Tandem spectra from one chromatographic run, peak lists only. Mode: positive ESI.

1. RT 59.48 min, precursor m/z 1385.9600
1095.1223 (100.0)
1115.1245 (55.9)
1183.1248 (51.7)
1210.8768 (47.1)
1143.6865 (40.7)
733.7596 (28.4)
1213.8354 (25.0)
1314.4381 (23.6)
1339.6290 (23.3)
1125.2109 (23.3)

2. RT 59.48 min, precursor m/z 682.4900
665.6786 (100.0)
664.8425 (30.9)
621.8923 (23.3)
626.6171 (23.2)
515.8649 (17.6)
667.0178 (13.9)
637.0845 (10.0)
608.5770 (9.1)
225.2258 (8.5)
624.0208 (8.2)

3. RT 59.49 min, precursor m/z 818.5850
156.1383 (100.0)
184.0733 (37.2)
186.0777 (13.0)
185.0771 (12.5)

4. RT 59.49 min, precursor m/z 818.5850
633.8542 (100.0)
663.6998 (94.5)
184.2078 (18.9)
633.1447 (9.5)
185.1083 (9.3)
775.7614 (7.8)
677.9351 (7.8)
759.8629 (5.2)
607.6759 (4.6)
800.8065 (4.6)

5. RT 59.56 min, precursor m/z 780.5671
118.1226 (100.0)
116.1070 (33.3)
383.1359 (14.4)
495.2452 (13.5)
439.1947 (11.4)
327.0682 (7.7)
106.9028 (7.5)
446.1190 (6.3)
660.9256 (6.3)
374.0343 (6.1)

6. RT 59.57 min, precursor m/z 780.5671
639.8884 (100.0)
762.8368 (28.6)
419.7702 (22.5)
663.6090 (16.8)
393.3210 (5.5)
664.8176 (5.3)
361.0384 (4.8)
728.0043 (4.3)
724.6650 (4.1)
483.6656 (4.1)

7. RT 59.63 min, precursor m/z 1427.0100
1412.4934 (100.0)
1148.6145 (63.2)
603.7764 (57.0)
1422.1206 (54.2)
1225.7454 (49.3)
583.9713 (43.4)
708.7921 (31.7)
312.1778 (31.3)
1188.7765 (30.8)
759.2008 (29.9)

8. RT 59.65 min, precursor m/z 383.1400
327.2086 (100.0)
327.9333 (12.5)

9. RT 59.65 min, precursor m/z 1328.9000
664.7545 (100.0)
608.6323 (70.2)
665.7746 (67.1)
552.6478 (59.3)
666.8091 (55.0)
610.4103 (32.1)
663.7627 (31.7)
495.4594 (31.7)
1246.0284 (25.7)
1295.7019 (22.5)

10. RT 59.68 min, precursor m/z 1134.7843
629.8314 (100.0)
901.3090 (65.0)
648.9270 (64.0)
819.9827 (46.7)
1055.4573 (42.7)
972.9860 (34.8)
619.7808 (19.6)
937.4685 (19.0)
504.1744 (14.8)
636.8547 (14.2)

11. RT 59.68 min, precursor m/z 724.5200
681.7614 (100.0)
665.6930 (80.2)
664.6000 (48.4)
663.7024 (41.5)
364.4238 (22.5)
706.7808 (19.3)
361.4405 (15.5)
386.4614 (9.8)
667.8174 (9.4)
668.7117 (7.8)

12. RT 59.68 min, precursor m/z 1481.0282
728.9624 (100.0)
754.9567 (34.0)
821.0038 (31.1)
979.1427 (27.4)
1421.3251 (26.9)
1373.9399 (22.9)
1399.0497 (21.8)
488.3668 (21.4)
1397.6597 (20.8)
1156.4541 (20.5)

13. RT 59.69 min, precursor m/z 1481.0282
1443.1768 (100.0)
1371.1094 (52.9)
736.0157 (49.8)
1476.9207 (41.8)
792.0532 (36.4)
1363.7395 (34.8)
829.3403 (34.3)
718.8643 (31.9)
919.9457 (28.4)
1049.6765 (28.1)

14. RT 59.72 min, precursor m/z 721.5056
664.8093 (100.0)
580.7491 (72.7)
579.8523 (38.9)
319.1711 (34.4)
263.1456 (30.6)
665.4659 (12.7)
470.9556 (11.7)
618.2905 (11.3)
642.9801 (11.2)
608.8817 (7.2)

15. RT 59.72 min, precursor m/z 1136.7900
974.9786 (100.0)
687.6278 (67.5)
630.9750 (55.9)
460.4865 (50.6)
651.0358 (45.9)
1023.3860 (40.2)
1019.1541 (28.7)
523.7495 (28.5)
489.7677 (27.7)
510.3444 (26.1)

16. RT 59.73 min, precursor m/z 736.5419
266.2844 (100.0)
292.3002 (90.8)
184.0734 (81.2)
495.2520 (24.3)
185.0775 (11.7)
551.3345 (10.0)
186.0789 (9.6)
552.3234 (8.0)
228.2047 (7.6)
227.1999 (7.1)

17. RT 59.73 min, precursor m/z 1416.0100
1238.3344 (100.0)
1411.6830 (86.5)
723.5245 (72.4)
1399.2493 (58.2)
1369.8937 (47.4)
1356.5731 (45.0)
837.4597 (44.6)
1194.4818 (41.9)
1372.1017 (38.6)
575.1036 (37.4)

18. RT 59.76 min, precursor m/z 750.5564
663.6151 (100.0)
609.8066 (78.7)
607.7981 (13.8)
608.9117 (12.8)
707.8455 (12.5)
437.2722 (5.8)

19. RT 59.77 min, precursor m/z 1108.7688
953.9757 (100.0)
902.9543 (43.3)
786.9442 (39.1)
1034.3611 (36.3)
1079.7821 (36.0)
860.9320 (34.5)
1032.6135 (33.6)
953.3685 (33.2)
577.3860 (32.9)
866.9397 (29.4)

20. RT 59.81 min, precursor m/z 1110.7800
1093.0934 (100.0)
1035.1316 (32.6)
403.1806 (25.7)
774.4172 (25.4)
549.8774 (24.5)
340.0757 (23.6)
829.7692 (21.8)
790.7030 (21.6)
406.3387 (21.4)
347.8776 (18.2)

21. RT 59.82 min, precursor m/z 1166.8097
1149.1615 (100.0)
606.4434 (68.0)
1003.8958 (53.5)
653.6833 (46.8)
1005.2142 (46.1)
1107.2323 (45.4)
604.8620 (43.1)
624.6002 (41.4)
946.7584 (38.9)
662.8407 (38.6)

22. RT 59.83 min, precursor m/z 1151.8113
665.0345 (100.0)
523.5723 (91.5)
572.2529 (83.5)
921.1243 (67.1)
1095.4054 (57.8)
1049.8778 (52.5)
1135.4823 (51.1)
1144.5641 (49.1)
1055.7968 (48.4)
666.7345 (47.6)

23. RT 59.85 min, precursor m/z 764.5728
184.1922 (100.0)
665.7905 (80.0)
185.0860 (29.3)
664.6985 (29.2)
584.8887 (26.2)
579.9595 (25.5)
663.5917 (19.4)
609.5894 (14.9)
578.6703 (14.1)
186.1771 (12.9)

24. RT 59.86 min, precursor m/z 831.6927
184.1517 (100.0)
813.9395 (15.7)
184.8298 (10.0)
773.9200 (5.2)

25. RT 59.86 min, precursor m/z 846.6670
661.8030 (100.0)
788.9449 (19.4)
660.8999 (11.1)
659.9948 (9.0)
591.8120 (6.8)
705.9016 (6.4)
184.2107 (5.6)
828.9270 (4.8)
590.7539 (4.7)
508.5694 (4.0)

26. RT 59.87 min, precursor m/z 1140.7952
1060.2870 (100.0)
654.9640 (32.8)
1123.3666 (19.1)
817.1566 (17.9)
858.9673 (16.9)
979.1320 (15.2)
980.3239 (15.1)
542.8304 (13.8)
1129.0118 (12.8)
605.0529 (12.8)

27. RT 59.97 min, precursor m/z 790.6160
184.0731 (100.0)
185.0768 (32.7)
186.0775 (25.4)

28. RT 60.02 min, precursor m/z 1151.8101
1134.4651 (100.0)
689.5591 (89.3)
447.0898 (82.6)
419.4586 (77.4)
525.7233 (70.6)
697.1056 (64.8)
991.3440 (59.2)
1100.7954 (57.5)
1116.4799 (43.8)
595.7110 (43.0)

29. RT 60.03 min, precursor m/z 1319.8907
1028.0669 (100.0)
1027.0317 (95.2)
1117.1667 (95.2)
1227.1952 (63.6)
631.0138 (63.5)
1029.0990 (59.0)
1155.6376 (55.6)
718.9458 (55.4)
792.8926 (43.2)
1120.8708 (40.4)

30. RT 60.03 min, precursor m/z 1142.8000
656.7911 (100.0)
638.8878 (68.8)
980.9991 (37.1)
819.0702 (11.7)
626.8250 (8.6)
640.9112 (5.2)
1057.3153 (5.0)
1125.4578 (4.5)
1023.3768 (4.4)
774.1217 (4.4)

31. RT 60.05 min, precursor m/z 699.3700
682.6468 (100.0)
681.8998 (44.1)
680.8346 (18.5)
342.2094 (15.6)
340.2707 (9.3)
341.2782 (6.1)

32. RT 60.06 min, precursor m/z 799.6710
184.1335 (100.0)
658.7820 (26.7)
781.8835 (20.3)
185.1006 (4.1)

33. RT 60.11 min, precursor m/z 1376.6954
951.9586 (100.0)
1359.5505 (73.1)
833.3121 (63.3)
625.1821 (52.8)
1273.4574 (48.7)
864.4293 (42.7)
980.3964 (42.1)
797.0198 (39.8)
1010.7029 (38.1)
1161.2953 (34.8)

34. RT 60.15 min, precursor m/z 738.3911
266.2840 (100.0)
267.2875 (86.9)
268.2907 (9.0)
695.4967 (4.6)

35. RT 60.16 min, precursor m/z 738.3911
695.8346 (100.0)
695.0231 (26.2)
663.6671 (25.1)
421.6820 (17.9)
482.7714 (16.4)
597.7641 (11.4)
558.9018 (10.2)
720.8629 (8.6)
584.6966 (7.6)
576.0240 (6.9)

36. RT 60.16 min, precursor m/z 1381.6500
1015.7546 (100.0)
1233.4988 (51.8)
1016.7554 (35.3)
469.0957 (31.2)
106.9481 (30.5)
1309.4696 (30.3)
487.0412 (30.1)
1309.3148 (29.7)
455.9273 (29.4)
452.1323 (28.9)

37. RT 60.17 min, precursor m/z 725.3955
364.4184 (100.0)
363.4329 (30.1)
390.4485 (24.1)
708.8618 (23.4)
608.9196 (8.4)
682.7981 (6.8)
707.9800 (5.7)
337.4147 (5.3)
669.8422 (4.9)
392.4644 (4.7)

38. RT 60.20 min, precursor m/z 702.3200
364.4094 (100.0)
684.7816 (17.6)
365.3242 (4.0)

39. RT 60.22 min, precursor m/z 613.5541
596.7546 (100.0)
279.3344 (67.3)
595.8344 (61.6)
280.3505 (58.0)
558.5542 (36.8)
297.3661 (12.0)
497.6713 (10.9)
597.6656 (9.9)
539.7816 (9.2)
540.7245 (9.2)

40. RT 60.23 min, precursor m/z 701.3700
683.9314 (100.0)
684.5738 (85.7)
683.1107 (36.4)
645.7973 (21.1)
342.2619 (16.5)
343.2482 (12.7)
341.6515 (8.7)
643.9828 (7.8)
340.2311 (5.0)
362.4175 (5.0)

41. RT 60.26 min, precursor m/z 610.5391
356.0702 (100.0)
355.0695 (74.2)
555.3965 (35.1)
285.0095 (32.1)
221.0842 (28.5)
300.0620 (25.3)
149.0448 (20.7)
299.0615 (18.8)
239.0950 (18.2)
499.3334 (17.8)

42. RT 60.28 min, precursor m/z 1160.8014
999.1583 (100.0)
656.9531 (95.9)
513.7223 (83.8)
790.8810 (83.5)
675.0300 (82.4)
676.9630 (59.5)
651.7227 (55.4)
1142.7461 (54.8)
978.9258 (52.9)
997.3207 (51.7)

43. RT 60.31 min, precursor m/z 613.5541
595.8023 (100.0)
557.6506 (95.8)
594.8692 (61.3)
482.7167 (13.6)
468.7750 (11.4)
496.7899 (10.5)
501.6748 (10.1)
538.8929 (9.7)
524.8259 (9.6)
577.8955 (8.5)

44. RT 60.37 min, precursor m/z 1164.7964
578.6547 (100.0)
1003.0785 (99.9)
867.4091 (75.0)
432.3528 (41.3)
816.0717 (40.6)
1147.3051 (40.5)
1091.3787 (37.7)
965.2004 (30.7)
898.0084 (29.5)
556.2054 (26.3)

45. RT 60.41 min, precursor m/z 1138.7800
1121.2717 (100.0)
961.8124 (47.5)
612.7373 (42.4)
659.7772 (34.5)
1082.0115 (31.1)
522.4678 (30.5)
1103.2355 (29.7)
578.8898 (28.1)
635.2261 (27.5)
825.8531 (27.4)

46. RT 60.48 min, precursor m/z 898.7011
840.9230 (100.0)
713.9541 (93.0)
881.0234 (65.0)
643.8785 (30.6)
838.8389 (28.9)
882.0852 (26.9)
603.8576 (26.9)
880.1116 (17.9)
787.0818 (17.2)
309.6818 (17.1)

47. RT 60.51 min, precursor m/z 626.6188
608.8713 (100.0)
570.6234 (55.0)
568.8066 (29.5)
300.6776 (13.8)
609.8624 (11.9)
454.6839 (11.0)
591.8871 (10.9)
426.7044 (9.8)
414.6703 (7.6)
608.1810 (7.1)

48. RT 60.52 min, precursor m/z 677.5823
621.5477 (100.0)
659.9350 (77.3)
660.8183 (29.0)
617.7593 (20.5)
365.3545 (15.1)
364.3600 (14.6)
658.9762 (8.4)
565.5854 (8.1)
645.9365 (7.3)
641.9524 (6.1)

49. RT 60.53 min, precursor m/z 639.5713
621.8470 (100.0)
583.7142 (17.9)
622.7916 (17.8)
620.8997 (16.1)
315.3887 (15.3)
604.8016 (15.2)
565.7506 (10.0)
603.7990 (6.9)
285.3028 (6.4)
299.2911 (5.8)

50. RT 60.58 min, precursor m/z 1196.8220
1179.5242 (100.0)
1035.0947 (99.8)
872.9753 (94.4)
1121.1656 (56.9)
616.8965 (37.8)
1057.2815 (36.4)
767.9564 (34.4)
955.2183 (32.1)
614.7471 (31.0)
1110.2859 (30.4)

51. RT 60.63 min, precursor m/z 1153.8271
1137.2845 (100.0)
498.4901 (65.6)
993.0012 (41.3)
568.5652 (35.7)
668.0853 (32.1)
873.1840 (30.6)
1055.4481 (19.5)
1065.5554 (16.7)
669.0681 (13.5)
697.7968 (13.2)

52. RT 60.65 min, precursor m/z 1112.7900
498.5974 (100.0)
1095.3232 (62.2)
552.6385 (32.0)
1038.8949 (30.3)
1060.5143 (28.0)
1053.2734 (27.6)
923.0496 (24.6)
509.5332 (23.4)
1066.1256 (22.9)
1081.1489 (22.9)

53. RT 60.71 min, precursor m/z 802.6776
759.7892 (100.0)
640.8713 (64.6)
184.1864 (27.2)
661.8627 (14.2)
679.9054 (7.9)
785.0405 (5.6)

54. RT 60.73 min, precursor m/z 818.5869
184.0732 (100.0)
186.0777 (25.6)
185.0769 (22.8)
373.2409 (9.6)
146.9817 (7.8)
759.5261 (4.0)

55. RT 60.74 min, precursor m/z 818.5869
633.8303 (100.0)
775.8628 (10.7)
759.8206 (9.5)
677.8811 (6.9)
632.8320 (6.0)
184.0893 (5.0)
663.7961 (4.3)
800.9384 (4.1)

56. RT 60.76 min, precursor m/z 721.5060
184.1169 (100.0)
185.0174 (11.8)
580.8348 (11.0)
579.7496 (10.5)
371.2173 (8.9)
703.9663 (7.8)
702.9509 (5.1)
704.9374 (4.2)

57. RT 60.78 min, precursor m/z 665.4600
608.6319 (100.0)
609.5496 (44.3)
607.6984 (10.7)
552.5507 (7.3)

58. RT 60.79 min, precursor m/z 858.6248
184.0732 (100.0)
246.0890 (18.3)
185.0766 (11.7)

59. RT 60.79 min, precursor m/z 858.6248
673.9111 (100.0)
717.8796 (33.2)
184.1871 (14.0)
196.2375 (11.5)
841.0082 (7.9)
246.1832 (6.3)
603.9244 (4.9)
801.0619 (4.1)

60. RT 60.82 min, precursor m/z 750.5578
707.5922 (100.0)
663.6144 (84.1)
390.3865 (40.1)
732.6150 (28.5)
184.1817 (18.4)
690.8655 (12.9)
479.5666 (12.8)
609.8542 (12.0)
185.1708 (9.7)
689.8878 (8.5)

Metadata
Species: Homo sapiens
Acquired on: LTQ Orbitrap Velos
Preparation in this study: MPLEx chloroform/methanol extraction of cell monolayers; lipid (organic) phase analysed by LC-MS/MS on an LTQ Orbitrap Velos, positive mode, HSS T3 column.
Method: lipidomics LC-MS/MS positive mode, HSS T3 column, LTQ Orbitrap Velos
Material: primary human airway epithelial cells
Time: 36 h
Treatment: icMERS-CoV infection
Dataset: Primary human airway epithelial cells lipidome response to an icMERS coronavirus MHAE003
